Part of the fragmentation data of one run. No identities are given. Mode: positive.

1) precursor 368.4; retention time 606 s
150.8|32
196.1|32
200.6|31
252.9|30
324.3|41
330.3|30
344.6|43
359.2|33
368.3|37
368.4|100

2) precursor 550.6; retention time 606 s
167.8|30
251.1|28
304.9|28
323.2|29
325.0|31
417.3|28
424.4|35
547.2|35
547.4|36
550.6|100

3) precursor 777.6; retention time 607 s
325.7|9
396.8|8
473.8|8
509.8|8
667.8|10
672.7|7
709.4|8
715.4|8
729.5|9
777.6|100

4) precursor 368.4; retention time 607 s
114.8|22
130.3|27
184.9|22
231.8|33
234.0|32
287.9|35
324.3|22
325.6|25
368.2|28
368.4|100

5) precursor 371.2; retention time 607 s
197.9|30
234.9|30
314.9|31
316.6|39
326.9|31
353.3|33
368.4|100
369.3|38
371.1|32
371.2|38

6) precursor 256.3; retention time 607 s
140.1|50
167.1|48
186.0|45
218.9|38
224.9|47
225.1|50
226.2|49
231.2|47
234.9|41
256.3|100

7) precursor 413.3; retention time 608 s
136.9|21
278.9|22
322.3|20
322.9|32
341.3|23
357.0|19
357.1|23
371.2|50
410.8|19
413.3|100

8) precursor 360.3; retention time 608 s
174.0|26
227.0|39
240.9|28
262.9|24
267.3|38
312.2|37
330.1|32
341.9|37
360.3|100
360.4|27

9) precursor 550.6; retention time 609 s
149.0|27
162.9|23
188.1|34
390.2|23
442.8|27
455.3|25
487.2|26
518.3|23
547.3|27
550.6|100

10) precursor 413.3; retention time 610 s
194.0|7
240.9|6
247.0|6
288.9|7
301.1|10
368.9|10
371.2|8
390.9|6
413.3|100
413.3|14

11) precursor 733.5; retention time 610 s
322.9|9
402.2|9
420.8|12
540.4|11
578.3|11
638.7|9
683.7|9
730.8|9
731.5|13
733.5|100

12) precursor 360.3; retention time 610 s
145.9|28
159.0|61
227.0|24
240.3|24
288.2|42
324.4|23
327.2|29
331.3|32
341.3|34
360.3|100

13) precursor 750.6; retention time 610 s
159.0|31
362.9|25
390.9|25
413.3|100
414.3|64
414.3|29
421.1|26
679.2|34
716.8|27
750.5|39

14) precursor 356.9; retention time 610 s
200.9|40
207.9|47
216.1|39
270.5|49
288.9|100
308.9|43
316.0|39
338.9|47
341.3|48
342.6|42

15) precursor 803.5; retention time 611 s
171.0|13
291.2|12
301.1|11
413.3|100
414.3|31
435.4|10
467.0|10
732.1|10
735.7|15
803.5|12

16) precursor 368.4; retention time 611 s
126.1|26
134.1|18
240.9|18
301.2|19
302.9|21
324.3|19
329.2|19
329.3|20
368.2|16
368.4|100

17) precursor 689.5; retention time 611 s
159.0|28
414.9|21
463.8|26
476.0|24
630.8|20
642.2|20
646.7|24
687.4|20
689.4|34
689.5|100

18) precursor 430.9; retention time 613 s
226.9|100
228.0|40
260.9|53
278.1|43
300.9|46
322.9|49
387.9|40
400.9|57
428.2|47
429.3|43

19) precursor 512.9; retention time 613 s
283.0|66
308.9|52
362.9|54
363.9|51
404.8|53
414.3|91
466.9|51
468.8|52
511.3|100
511.3|54

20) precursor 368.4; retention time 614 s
231.9|29
238.1|35
256.9|28
301.9|28
324.0|29
339.4|37
368.2|35
368.4|30
368.4|100
368.5|29

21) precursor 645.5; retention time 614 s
332.9|40
437.9|43
466.9|62
476.5|45
486.8|47
548.8|52
556.7|46
580.8|41
645.4|45
645.5|100

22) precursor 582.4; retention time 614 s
243.5|26
330.9|37
346.1|25
450.9|28
474.8|27
519.8|27
579.4|29
579.9|29
582.4|100
582.8|28

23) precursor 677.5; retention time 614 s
151.6|58
542.8|39
547.6|42
597.7|32
614.2|37
630.8|34
644.8|37
675.5|74
675.7|40
677.5|100

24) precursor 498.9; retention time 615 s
159.0|100
227.0|58
278.0|44
300.9|45
320.9|46
362.9|73
438.8|57
464.2|54
496.8|61
497.0|48

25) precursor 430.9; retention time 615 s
226.9|100
294.9|24
311.3|18
332.9|18
332.9|18
385.8|18
411.2|22
429.2|17
429.3|34
431.3|18

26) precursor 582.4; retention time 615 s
159.0|30
227.0|25
240.9|30
243.0|28
282.9|30
398.9|27
446.9|24
452.8|45
518.8|28
582.4|100

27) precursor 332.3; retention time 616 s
176.5|30
212.2|22
242.9|25
266.0|34
270.9|36
290.9|26
304.3|35
309.9|30
330.2|32
332.3|100

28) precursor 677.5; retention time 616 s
289.2|44
463.8|50
475.8|42
558.7|42
613.8|58
645.3|41
647.9|52
675.5|43
677.4|100
677.7|41

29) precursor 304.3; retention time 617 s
167.1|21
218.9|17
232.4|17
234.9|17
245.9|18
257.8|20
276.7|15
278.9|18
290.2|17
304.3|100

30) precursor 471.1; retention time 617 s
172.1|59
210.1|59
250.9|85
266.0|60
283.9|67
314.2|62
374.2|60
437.3|66
471.1|92
471.3|100

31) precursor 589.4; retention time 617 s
185.1|64
303.9|53
458.8|56
478.8|46
489.8|56
496.8|44
514.8|52
528.8|45
587.4|73
589.4|100

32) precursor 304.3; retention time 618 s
105.1|18
121.0|20
153.0|15
199.0|27
212.2|16
240.4|18
273.1|18
292.4|14
304.2|15
304.3|100

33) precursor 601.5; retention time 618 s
163.0|10
239.0|11
434.9|15
530.8|10
581.4|11
584.8|10
592.0|10
598.9|14
601.5|100
601.6|17

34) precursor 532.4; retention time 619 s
239.1|29
362.9|26
419.9|33
462.5|30
470.8|39
491.0|35
508.4|31
530.0|33
532.4|100
532.4|28

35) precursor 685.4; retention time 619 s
251.2|76
382.9|94
399.9|88
441.3|84
464.8|100
556.8|90
586.3|88
616.8|84
639.7|84
639.9|90

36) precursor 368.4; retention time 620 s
131.9|27
159.0|39
183.0|32
216.9|37
320.9|28
325.9|27
359.2|40
366.3|32
368.2|27
368.4|100

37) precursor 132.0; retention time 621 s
116.0|17
122.0|42
130.2|100

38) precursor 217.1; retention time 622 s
101.0|35
130.0|32
200.9|74
201.1|11
202.9|21
215.1|25
216.9|47
217.1|100
217.2|44

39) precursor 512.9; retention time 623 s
175.0|59
242.9|97
450.8|49
467.0|49
471.1|54
476.8|59
510.1|51
510.8|48
511.3|67
511.3|100

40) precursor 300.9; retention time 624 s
133.8|58
198.9|70
233.1|73
252.9|78
258.0|70
266.9|62
268.1|58
300.9|100
301.1|58
301.2|62

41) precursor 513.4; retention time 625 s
398.9|18
413.3|20
450.8|17
451.8|19
482.3|17
510.4|29
510.7|18
510.8|26
511.3|28
513.4|100

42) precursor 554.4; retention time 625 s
186.6|94
312.9|81
392.8|68
491.8|69
497.3|69
514.8|72
550.6|75
551.6|85
552.4|100
554.4|68

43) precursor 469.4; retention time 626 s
172.1|35
331.2|25
361.8|24
382.3|23
400.2|27
409.9|23
450.8|24
466.8|35
467.3|33
469.4|100

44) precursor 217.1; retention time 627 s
101.0|28
104.2|35
106.3|23
164.4|39
200.9|46
215.1|28
217.1|100

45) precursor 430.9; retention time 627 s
150.0|16
154.3|15
182.9|14
227.0|100
276.8|15
330.3|15
347.1|15
386.9|15
428.3|19
431.2|15

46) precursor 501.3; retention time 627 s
159.0|29
227.0|100
278.9|40
294.9|37
362.9|39
368.9|61
390.8|30
461.3|41
501.3|58
501.4|43

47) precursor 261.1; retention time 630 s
164.6|23
184.0|19
199.1|21
228.9|19
241.6|26
246.1|26
246.2|25
249.0|29
259.1|22
261.1|100

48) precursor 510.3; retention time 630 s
181.4|68
238.9|82
238.9|89
267.2|83
426.9|74
457.4|95
465.4|72
508.6|88
508.8|80
510.4|100

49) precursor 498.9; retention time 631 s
117.1|53
226.0|61
227.0|100
362.9|61
466.8|72
496.3|62
496.3|53
496.8|54
497.3|58
497.4|56

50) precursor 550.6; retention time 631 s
174.1|25
243.9|28
281.9|21
299.4|21
458.8|21
486.9|25
488.8|29
550.4|39
550.6|100
550.7|29

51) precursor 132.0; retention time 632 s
96.9|33
99.5|47
106.0|43
108.5|60
111.0|38
116.0|39
122.0|55
130.2|100

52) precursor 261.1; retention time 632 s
119.1|18
156.0|18
164.1|32
192.9|23
244.1|23
245.1|16
259.1|19
259.5|21
261.1|100
261.2|27

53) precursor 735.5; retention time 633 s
259.3|57
494.3|63
498.5|52
502.8|47
601.5|58
618.9|49
654.7|51
731.6|53
733.6|63
735.5|100

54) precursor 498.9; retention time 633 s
159.0|100
227.0|47
294.9|83
322.9|49
362.9|89
429.3|44
436.8|44
437.9|51
496.1|44
497.3|77

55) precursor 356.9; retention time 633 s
101.3|48
159.0|62
173.0|49
220.9|48
222.9|100
240.9|55
288.9|52
308.9|49
355.3|55
357.1|51

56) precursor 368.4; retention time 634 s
179.1|22
179.1|22
193.8|30
222.9|31
252.9|23
277.9|24
302.9|28
322.9|33
324.9|30
368.4|100

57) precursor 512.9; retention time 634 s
159.0|82
218.9|41
269.0|45
286.0|41
322.9|42
413.3|41
446.8|50
462.8|41
510.8|100
511.3|43

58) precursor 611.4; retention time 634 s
226.0|63
227.0|100
294.9|45
324.9|43
367.3|44
391.9|52
495.1|53
551.5|53
611.3|43
611.4|46

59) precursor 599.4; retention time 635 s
313.1|59
415.9|33
452.8|34
482.8|40
492.8|43
501.8|38
555.9|50
596.4|38
597.4|40
599.4|100

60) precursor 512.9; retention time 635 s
256.0|89
306.9|79
322.3|79
379.9|89
426.1|81
445.8|85
446.8|89
450.8|100
511.3|83
511.3|94

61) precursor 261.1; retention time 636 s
122.1|29
127.0|31
129.4|26
130.0|27
233.3|31
259.0|24
259.1|29
259.1|26
261.1|100
261.2|27

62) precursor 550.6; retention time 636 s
147.0|21
240.9|23
287.1|19
469.3|20
484.8|20
500.3|19
500.7|20
547.4|22
548.4|19
550.6|100

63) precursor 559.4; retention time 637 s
240.9|47
248.5|26
379.9|27
491.1|30
512.9|31
525.4|39
540.2|28
557.4|38
559.1|33
559.4|100

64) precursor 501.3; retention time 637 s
159.0|39
227.0|100
242.9|48
296.0|39
308.0|46
322.9|47
498.3|43
499.3|48
499.4|43
501.3|39

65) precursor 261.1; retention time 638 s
103.5|38
201.7|45
208.6|50
226.2|42
244.8|39
248.1|41
251.6|55
259.1|45
259.2|60
261.1|100

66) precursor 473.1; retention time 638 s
118.0|46
205.0|35
292.9|34
300.9|34
309.9|37
341.9|33
405.2|39
448.9|34
471.3|100
473.4|57

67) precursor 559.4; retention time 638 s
240.9|43
263.9|28
292.1|31
376.9|43
394.8|41
466.9|39
512.9|52
557.4|42
559.1|29
559.4|100

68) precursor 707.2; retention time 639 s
135.0|37
341.2|38
436.8|36
458.9|34
518.8|38
530.8|34
643.0|35
682.5|43
705.3|35
707.2|100

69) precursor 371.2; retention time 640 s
198.5|32
206.4|24
216.9|30
257.1|24
288.9|28
301.2|28
345.9|26
368.4|55
369.4|56
371.2|100

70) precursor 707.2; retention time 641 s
266.0|35
288.9|28
322.9|34
520.2|28
613.3|31
637.3|28
663.8|33
670.8|31
705.5|45
707.2|100

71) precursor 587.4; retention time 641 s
166.6|78
243.9|80
340.9|76
349.8|78
498.8|100
539.8|76
543.8|92
584.4|80
584.9|90
587.4|95

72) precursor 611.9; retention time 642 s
198.0|26
234.9|25
271.0|34
528.9|29
544.8|26
545.9|24
559.8|24
576.9|26
609.4|25
611.9|100

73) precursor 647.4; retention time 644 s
220.9|54
300.9|33
348.9|36
422.8|44
587.7|42
598.4|32
603.8|37
644.9|37
647.4|100
647.5|41

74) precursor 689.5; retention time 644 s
190.9|62
227.0|55
362.9|51
428.9|54
600.8|59
601.3|65
646.9|63
686.5|54
687.4|55
689.5|100

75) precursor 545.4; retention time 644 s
162.0|22
341.1|24
376.8|23
414.8|27
434.9|24
472.8|26
501.8|23
543.4|31
545.3|25
545.4|100

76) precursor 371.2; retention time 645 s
149.9|28
159.0|27
244.7|38
320.4|26
358.2|28
368.2|30
368.4|33
369.3|38
369.4|47
371.2|100

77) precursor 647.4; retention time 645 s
242.9|25
330.9|26
423.8|28
452.8|32
461.9|29
586.8|25
611.4|29
644.3|25
645.5|100
647.4|39

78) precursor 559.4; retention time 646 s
135.0|36
240.9|46
361.9|32
376.9|30
468.8|35
555.9|32
557.4|30
557.4|64
559.4|100
559.4|48

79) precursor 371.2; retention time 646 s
137.1|34
219.9|37
238.9|36
268.3|33
301.2|54
348.9|35
368.4|60
369.3|67
369.4|100
371.2|55

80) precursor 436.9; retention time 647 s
232.9|40
325.9|57
347.9|42
367.3|42
388.9|43
412.1|52
434.8|46
435.3|100
436.8|46
437.2|74

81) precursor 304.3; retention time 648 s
164.8|16
201.0|22
212.2|21
238.9|19
245.8|18
281.6|21
282.9|15
304.2|19
304.3|100
304.3|23

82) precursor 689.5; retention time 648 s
452.7|30
456.9|32
594.8|35
596.8|31
607.7|34
619.5|30
621.3|30
652.5|38
653.8|31
689.5|100

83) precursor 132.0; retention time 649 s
116.0|36
122.0|32
130.2|100

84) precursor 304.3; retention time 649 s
112.3|26
140.3|26
212.2|22
216.0|19
220.9|22
234.9|18
238.9|24
259.4|24
304.2|20
304.3|100

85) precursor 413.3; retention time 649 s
191.5|44
222.9|38
329.2|45
344.0|41
352.3|36
371.2|100
372.2|47
403.1|47
413.3|57
413.3|50

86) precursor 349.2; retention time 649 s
146.0|37
227.0|19
238.2|28
249.1|37
320.9|32
347.2|38
349.2|100
349.2|32
349.3|32
349.5|14

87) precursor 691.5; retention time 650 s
178.1|37
243.7|43
287.0|36
352.9|39
362.9|36
430.9|43
644.9|42
659.8|39
689.5|100
691.5|71

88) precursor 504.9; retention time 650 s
153.8|60
184.9|64
240.9|68
322.9|57
399.8|61
421.8|68
439.1|100
443.2|59
502.3|64
504.8|60

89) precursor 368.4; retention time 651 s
116.1|44
130.8|40
166.3|37
184.9|43
284.3|36
299.5|41
314.2|38
343.0|40
366.4|46
368.4|100

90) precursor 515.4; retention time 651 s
226.9|54
323.4|40
331.9|34
339.9|43
356.9|34
364.8|34
434.8|39
483.8|34
513.3|36
515.4|100

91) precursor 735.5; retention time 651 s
157.4|54
227.0|47
278.9|39
347.9|52
399.8|44
463.9|44
520.8|42
533.4|39
693.0|44
735.5|100

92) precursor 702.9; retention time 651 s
159.0|48
227.0|78
366.0|45
430.9|100
545.3|48
569.7|46
571.9|45
578.6|51
591.7|53
633.9|48

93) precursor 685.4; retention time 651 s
422.8|94
461.8|88
502.9|88
553.8|98
624.7|100
636.7|88
639.7|85
683.5|85
683.6|98
685.4|98

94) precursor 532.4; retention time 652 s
312.9|33
381.8|35
436.2|36
465.8|28
485.9|31
529.4|49
529.4|76
530.4|37
532.3|31
532.4|100

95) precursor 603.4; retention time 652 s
317.9|40
329.2|44
346.8|41
397.1|49
469.9|34
543.7|35
543.8|37
595.4|36
601.5|100
603.4|67

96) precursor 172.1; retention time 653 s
124.6|17
135.6|13
151.1|36
156.1|21
158.1|20
160.1|28
167.4|3
170.1|24
172.1|100

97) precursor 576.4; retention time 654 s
159.0|58
333.9|56
432.9|57
441.3|68
460.8|60
481.9|54
573.4|100
573.5|65
574.4|74
576.4|59

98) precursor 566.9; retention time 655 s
159.0|41
204.1|42
227.0|100
262.9|41
362.9|73
430.9|78
431.9|51
432.1|41
441.3|74
564.9|50

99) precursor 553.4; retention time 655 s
133.1|38
134.1|30
210.7|33
298.0|37
399.8|30
550.6|100
551.6|77
551.7|34
553.4|52
553.5|32

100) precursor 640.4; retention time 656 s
372.2|28
496.4|24
504.8|25
526.8|24
576.8|24
579.9|24
594.8|41
606.4|24
611.8|23
640.4|100

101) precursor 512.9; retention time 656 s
108.0|62
128.1|69
222.9|100
223.9|76
311.0|73
382.8|65
447.8|58
450.8|73
511.3|63
511.3|59

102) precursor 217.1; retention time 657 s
130.4|11
140.1|15
153.0|13
188.1|7
200.9|43
201.9|13
215.2|7
216.8|6
217.1|100

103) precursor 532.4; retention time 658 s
155.5|29
345.8|39
400.8|32
450.8|30
467.8|39
495.4|32
529.4|30
529.8|39
530.4|29
532.4|100

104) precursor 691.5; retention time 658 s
238.5|74
285.1|58
311.3|52
323.2|52
404.8|53
551.3|51
570.8|55
689.5|67
690.0|60
691.5|100

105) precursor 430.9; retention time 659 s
159.0|41
196.1|18
226.1|14
227.0|100
294.9|18
368.9|14
386.8|17
428.2|15
429.4|16
431.3|17

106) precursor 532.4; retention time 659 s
165.0|45
227.1|50
234.9|41
371.9|48
377.2|41
529.4|71
529.5|43
530.4|65
532.4|100
532.4|58

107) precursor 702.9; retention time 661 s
159.0|65
227.0|100
362.9|46
430.9|66
444.9|45
471.0|46
476.3|43
511.6|47
566.9|50
620.4|53

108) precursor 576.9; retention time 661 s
154.1|58
240.9|98
338.8|67
401.2|74
438.2|59
442.0|63
460.8|52
534.8|54
539.3|57
576.9|100

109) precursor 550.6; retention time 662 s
128.1|24
199.0|23
276.2|22
281.9|19
321.2|21
331.0|22
485.8|27
518.8|26
535.1|22
550.6|100

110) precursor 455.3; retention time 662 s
218.1|59
318.0|72
370.9|65
449.4|72
452.8|59
453.3|70
453.3|58
455.3|62
455.3|100
455.4|62

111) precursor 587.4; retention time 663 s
170.5|54
322.9|55
409.1|55
471.3|65
480.8|61
581.1|60
584.4|58
585.4|61
585.4|100
587.4|86

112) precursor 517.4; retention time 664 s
227.0|39
335.4|23
345.4|25
401.9|25
447.9|22
457.9|30
464.3|23
514.4|23
515.4|100
517.4|51

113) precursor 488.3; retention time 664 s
146.0|100
225.3|71
333.1|90
338.2|74
370.7|89
386.6|100
452.8|97
485.3|76
488.3|77
488.4|71

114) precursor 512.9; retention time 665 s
227.0|33
258.9|34
302.9|30
430.9|38
448.8|39
481.3|31
510.3|100
510.4|37
510.8|84
511.3|51

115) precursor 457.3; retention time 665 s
184.1|42
184.7|44
261.4|31
319.9|56
320.9|44
385.6|47
437.1|40
450.7|38
457.3|34
457.3|100

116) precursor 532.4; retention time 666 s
227.0|45
242.9|56
262.9|46
327.0|46
384.8|52
475.4|56
497.8|46
529.4|100
530.4|63
532.3|48

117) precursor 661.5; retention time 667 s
126.1|44
430.9|47
486.1|38
551.8|42
592.5|41
642.8|43
659.3|61
659.5|42
659.5|49
661.4|100

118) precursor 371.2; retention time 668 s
108.0|27
130.0|22
162.9|21
231.8|25
368.4|61
369.3|20
369.4|22
369.4|34
371.2|100
371.3|30

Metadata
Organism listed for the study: Montastraea annularis
Acquired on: maXis
Run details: method: maXis
Title: M annularis microbial community isolates
Repository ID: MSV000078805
